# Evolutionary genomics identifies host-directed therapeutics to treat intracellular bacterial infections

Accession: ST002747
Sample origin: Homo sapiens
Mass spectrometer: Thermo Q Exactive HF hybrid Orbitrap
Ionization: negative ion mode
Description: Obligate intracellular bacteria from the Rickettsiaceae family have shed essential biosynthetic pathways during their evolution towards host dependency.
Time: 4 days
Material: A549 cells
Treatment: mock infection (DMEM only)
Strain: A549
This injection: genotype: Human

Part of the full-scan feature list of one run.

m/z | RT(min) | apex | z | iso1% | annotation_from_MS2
197.8080 | 1.74 | 4.5e6 | 1 | 2 |
195.8110 | 1.74 | 3.9e6 | - | - |
61.9882 | 1.75 | 2.5e7 | - | - |
91.0037 | 1.75 | 1.1e7 | - | - |
61.9883 | 1.76 | 3.0e7 | - | - |
146.9659 | 1.76 | 4.5e6 | - | - |
61.9882 | 1.77 | 3.5e7 | - | - |
61.9883 | 1.78 | 5.0e7 | - | - |
61.9882 | 1.80 | 5.7e7 | - | - |
146.9659 | 1.80 | 4.9e6 | - | - |
61.9882 | 1.82 | 5.2e7 | - | - |
61.9882 | 1.87 | 6.1e7 | - | - |
124.9839 | 1.87 | 5.2e6 | - | - |
91.0038 | 1.88 | 1.0e7 | - | - |
61.9882 | 1.89 | 5.8e7 | - | - |
61.9883 | 1.91 | 5.4e7 | - | - |
146.9659 | 1.94 | 7.0e6 | - | - |
214.8800 | 1.94 | 5.9e6 | 1 | 2 |
243.8990 | 1.94 | 1.9e6 | - | - |
342.0877 | 1.94 | 1.5e6 | 1 | 12 | C12H16N5O5S-
359.0781 | 1.95 | 1.5e6 | 1 | 13 |
61.9790 | 1.95 | 1.4e6 | - | - |
61.9882 | 1.98 | 5.4e7 | - | - |
146.9659 | 1.98 | 7.3e6 | - | - |
61.9882 | 2.02 | 5.5e7 | - | - |
111.0199 | 2.03 | 1.6e6 | - | - |
145.0505 | 2.06 | 2.6e6 | - | - | C6H9O4-
61.9882 | 2.06 | 5.9e7 | - | - |
111.0199 | 2.06 | 3.3e6 | 1 | 5 |
61.9882 | 2.12 | 6.4e7 | - | - |
61.9882 | 2.14 | 6.5e7 | - | - |
91.0037 | 2.15 | 1.3e7 | - | - |
61.9882 | 2.15 | 7.6e7 | - | - |
222.8299 | 2.15 | 2.4e6 | 1 | 3 |
249.8488 | 2.15 | 1.8e6 | 1 | 4 |
61.9882 | 2.20 | 7.8e7 | 1 | 0 |
241.8990 | 2.20 | 1.6e7 | 1 | 2 |
146.9659 | 2.20 | 6.6e6 | - | - |
294.0766 | 2.25 | 8.4e6 | 1 | 9 | C9H16N3O6S-
89.0244 | 2.28 | 1.7e6 | - | - | C3H5O3-
115.9206 | 2.28 | 1.4e6 | - | - |
61.9883 | 2.29 | 3.5e7 | - | - |
61.9883 | 2.32 | 2.5e7 | - | - |
187.8609 | 2.35 | 1.4e6 | 1 | 3 |
61.9883 | 2.38 | 8.3e6 | - | - |
231.0809 | 2.42 | 9.3e6 | 1 | 9 | C9H15N2O3S-
111.0200 | 2.42 | 3.0e6 | 1 | 5 |
91.0037 | 2.51 | 1.1e7 | - | - |
91.0037 | 2.58 | 1.2e7 | - | - |
129.0557 | 2.58 | 1.6e6 | 1 | 8 |
91.0038 | 2.66 | 1.2e7 | - | - |
131.0350 | 2.69 | 5.0e6 | 1 | 5 |
61.9883 | 2.69 | 2.4e6 | - | - |
174.0594 | 2.76 | 1.0e7 | - | - |
130.0509 | 2.76 | 1.5e6 | - | - | C5H8NO3-
91.0038 | 2.77 | 1.1e7 | - | - |
112.9856 | 2.79 | 7.7e6 | - | - |
115.9207 | 2.81 | 1.4e6 | - | - |
91.0037 | 2.83 | 1.2e7 | - | - |
61.9882 | 2.85 | 2.1e6 | - | - |
91.0037 | 2.88 | 1.1e7 | - | - |
105.0172 | 2.89 | 3.2e6 | - | - |
219.0589 | 2.89 | 1.6e6 | - | - |
367.1720 | 2.90 | 3.1e6 | 1 | 18 |
104.0208 | 2.90 | 1.6e6 | - | - |
182.0760 | 2.90 | 1.5e6 | - | - |
183.0822 | 2.90 | 7.2e7 | 1 | 10 |
204.0176 | 2.90 | 2.7e6 | 1 | 2 |
139.0924 | 2.92 | 1.7e6 | 1 | 9 |
61.9882 | 2.92 | 1.7e6 | - | - |
227.0893 | 2.92 | 1.6e6 | - | - |
205.0140 | 2.93 | 3.5e6 | - | - |
91.0037 | 2.95 | 1.2e7 | - | - |
104.0208 | 2.95 | 1.7e6 | - | - |
135.0106 | 2.95 | 1.5e6 | - | - |
105.0172 | 2.97 | 3.1e6 | - | - |
91.0037 | 3.03 | 1.1e7 | - | - |
133.9917 | 3.03 | 1.6e6 | 1 | 3 |
105.0172 | 3.04 | 2.7e6 | - | - |
104.0208 | 3.04 | 1.4e6 | - | - |
61.9882 | 3.06 | 1.8e6 | - | - |
190.0543 | 3.06 | 2.1e6 | 1 | 8 | N-acetyl-dl-methionine, C7H13NO3S [M-H]-
61.9882 | 3.10 | 1.9e6 | - | - |
61.9882 | 3.13 | 2.0e6 | - | - |
91.0037 | 3.17 | 1.1e7 | - | - |
174.0229 | 3.17 | 2.6e6 | - | - | C6H8NO3S-
91.0037 | 3.25 | 1.0e7 | - | - |
61.9882 | 3.25 | 1.7e6 | - | - |
218.1033 | 3.35 | 2.4e7 | 1 | 10 |
91.0037 | 3.36 | 1.0e7 | - | - |
254.0801 | 3.36 | 2.4e6 | 1 | 10 | C9H17NO5 [M+Cl]-
437.2142 | 3.36 | 1.9e6 | 1 | 20 | C18H33N2O10-
115.0207 | 3.41 | 2.9e6 | - | - |
137.0355 | 3.41 | 1.9e6 | - | - | C6H5N2O2-
89.0244 | 3.41 | 4.4e7 | - | - |
91.0036 | 3.43 | 1.3e7 | - | - |
316.1207 | 3.44 | 1.8e6 | 1 | 17 |
89.0244 | 3.47 | 3.3e8 | - | - |
115.0207 | 3.48 | 6.6e6 | - | - |
243.9680 | 3.48 | 3.1e6 | - | - |
